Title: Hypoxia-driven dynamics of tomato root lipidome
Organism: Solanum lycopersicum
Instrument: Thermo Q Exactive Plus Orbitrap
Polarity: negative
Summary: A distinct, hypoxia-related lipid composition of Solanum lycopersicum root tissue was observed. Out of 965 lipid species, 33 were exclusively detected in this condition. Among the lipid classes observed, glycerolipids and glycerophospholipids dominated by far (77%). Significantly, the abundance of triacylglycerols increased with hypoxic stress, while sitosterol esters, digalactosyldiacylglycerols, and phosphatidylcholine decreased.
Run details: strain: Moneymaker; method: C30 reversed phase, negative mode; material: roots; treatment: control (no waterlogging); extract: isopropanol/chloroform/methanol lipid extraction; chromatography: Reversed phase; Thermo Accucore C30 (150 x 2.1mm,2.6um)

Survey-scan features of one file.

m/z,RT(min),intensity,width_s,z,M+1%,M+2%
127.0386,25.38,5.7e4,10,-,-,-
103.0386,25.40,1.6e5,182,-,-,-
113.0228,25.42,2.7e5,16,-,-,-
112.9804,25.42,2.2e5,15,-,-,-
336.8555,25.42,1.6e5,17,1,13,48
334.8545,25.42,1.3e5,15,-,-,-
210.9158,25.42,1.2e5,26,-,-,-
259.9005,25.42,1.1e5,15,-,-,-
333.8558,25.42,1.0e5,16,-,-,-
299.9190,25.42,8.4e4,28,-,-,-
335.8559,25.42,8.1e4,16,-,-,-
317.0056,25.42,7.4e4,16,-,-,-
258.9006,25.44,4.7e5,16,-,-,-
118.9228,25.44,2.7e5,12,-,-,-
113.9248,25.44,2.6e5,28,-,-,-
100.9245,25.44,1.4e5,18,-,-,-
330.8568,25.44,1.2e5,15,-,-,-
148.9176,25.44,7.5e4,77,-,-,-
287.8660,25.44,7.4e4,14,-,-,-
134.9204,25.44,7.2e4,10,-,-,-
294.9502,25.46,1.5e5,11,1,10,-
214.9086,25.46,7.0e4,24,-,-,-
145.9256,25.46,6.8e4,25,-,-,-
319.8725,25.49,5.4e4,9,-,-,-
239.0594,25.49,7.0e4,7,-,-,-
271.0159,25.50,4.1e5,16,1,8,-
213.9100,25.50,2.4e5,15,1,14,-
112.9803,25.50,2.2e5,13,-,-,-
197.9624,25.50,1.8e5,24,-,-,-
280.8982,25.50,1.7e5,10,1,14,-
145.9300,25.50,9.2e4,88,-,-,-
288.8648,25.50,8.1e4,19,-,-,-
284.8670,25.50,6.8e4,28,-,-,-
200.8581,25.52,1.8e5,15,-,-,-
112.9800,25.53,2.6e5,18,-,-,-
171.0653,25.53,7.7e4,1496,-,-,-
332.8549,25.53,6.5e4,17,-,-,-
882.6956,25.60,1.0e5,6,1,55,18
116.9195,25.63,3.2e5,5,-,-,-
113.0237,25.65,1.4e5,4,-,-,-
127.0386,25.67,5.8e4,7,-,-,-
693.6189,25.68,2.4e5,7,1,53,16
146.9223,25.69,1.3e5,26,-,-,-
887.6976,25.72,1.7e5,5,1,59,20
214.8458,25.73,6.0e4,15,-,-,-
112.9449,25.75,2.1e5,5,-,-,-
135.8935,25.77,7.7e4,12,-,-,-
338.8575,25.77,6.9e4,10,-,-,-
332.8550,25.77,6.5e4,11,-,-,-
258.9006,25.80,4.1e5,9,-,-,-
113.9248,25.80,2.4e5,52,-,-,-
112.9803,25.80,2.1e5,14,-,-,-
112.9460,25.80,1.9e5,6,-,-,-
336.8554,25.80,1.5e5,10,-,-,-
259.9006,25.80,9.3e4,9,-,-,-
150.8884,25.80,6.2e4,6,-,-,-
100.9245,25.82,1.5e5,65,-,-,-
334.8546,25.82,1.1e5,10,-,-,-
239.0593,25.84,1.3e5,7,-,-,-
313.0786,25.84,9.0e4,7,-,-,-
149.9357,25.88,4.4e5,88,-,-,-
180.9721,25.88,4.0e5,9,-,-,-
218.8773,25.88,2.2e5,12,-,-,-
146.9222,25.88,1.6e5,17,-,-,-
163.8392,25.88,1.1e5,8,-,-,-
165.8363,25.88,1.1e5,11,-,-,-
160.8916,25.88,9.8e4,14,-,-,-
156.8937,25.88,9.6e4,14,-,-,-
342.8547,25.88,8.6e4,15,-,-,-
128.0340,25.88,7.8e4,383,-,-,-
183.8970,25.88,7.1e4,10,-,-,-
187.8880,25.90,1.4e5,11,-,-,-
146.9647,25.90,1.2e5,13,-,-,-
293.0491,25.90,1.1e5,7,-,-,-
341.8572,25.90,9.0e4,13,-,-,-
264.9343,25.90,6.9e4,10,-,-,-
170.8323,25.90,6.7e4,13,-,-,-
251.8851,25.90,6.0e4,13,-,-,-
161.8929,25.90,6.0e4,14,-,-,-
168.8352,25.90,5.4e4,11,-,-,-
190.8585,25.92,9.6e4,13,-,-,-
192.8557,25.92,6.0e4,12,-,-,-
144.0266,25.92,5.4e4,11,-,-,-
113.0229,25.93,2.0e5,13,-,-,-
294.9502,25.94,3.9e5,11,1,11,-
243.9528,25.94,7.7e4,13,-,-,-
329.9014,25.94,5.5e4,16,-,-,-
280.8982,25.96,3.6e5,9,-,-,-
154.9725,25.96,1.1e5,11,-,-,-
234.9235,25.96,5.4e4,10,-,-,-
241.8562,25.97,8.2e4,12,-,-,-
319.8726,25.99,7.2e4,11,-,-,-
913.7138,26.01,2.2e5,6,1,58,20
901.7139,26.03,7.3e4,6,1,74,-
239.1286,26.04,5.5e4,18,-,-,-
112.9808,26.05,2.2e5,7,-,-,-
112.9804,26.05,2.2e5,17,-,-,-
113.0235,26.08,2.3e5,4,-,-,-
136.8903,26.09,2.3e5,32,-,-,-
239.0594,26.09,1.2e5,5,-,-,-
